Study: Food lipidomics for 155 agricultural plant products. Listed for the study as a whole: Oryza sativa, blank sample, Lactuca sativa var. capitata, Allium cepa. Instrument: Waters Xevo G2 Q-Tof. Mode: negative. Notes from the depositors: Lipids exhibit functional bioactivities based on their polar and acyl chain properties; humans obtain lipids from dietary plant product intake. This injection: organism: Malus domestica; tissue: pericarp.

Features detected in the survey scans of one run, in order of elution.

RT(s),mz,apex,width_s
469,110.040,1.2e2,2
469,195.813,5.5e2,5
469,751.623,1.5e2,5
470,862.687,4.8e2,3
470,199.806,2.7e2,2
470,322.725,2.3e2,3
470,182.835,1.1e2,2
470,219.844,5.1e2,2
470,147.028,2.1e2,2
470,673.659,1.9e2,2
470,159.974,5.5e2,1
470,300.205,1.6e2,1
471,299.205,6.0e2,3
471,485.286,2.9e2,2
471,106.039,2.1e2,3
471,101.934,3.3e2,2
471,130.040,1.0e2,2
471,243.902,1.4e2,3
471,219.849,2.7e2,1
472,695.471,3.8e2,3
472,115.002,2.3e2,7
472,148.051,1.4e2,4
472,159.977,1.4e2,2
473,322.711,3.0e2,2
473,157.933,1.3e2,2
474,138.019,1.9e2,1
474,187.940,1.7e2,3
474,751.646,4.4e2,1
474,144.880,3.4e2,2
474,221.844,2.7e2,2
474,115.005,2.5e2,3
474,146.969,2.2e2,4
475,320.719,2.6e2,4
475,691.447,2.5e2,3
475,133.012,4.5e2,5
475,147.031,2.8e2,2
476,146.965,2.1e2,3
476,669.451,1.8e2,3
476,324.712,3.9e2,4
476,257.821,1.3e2,2
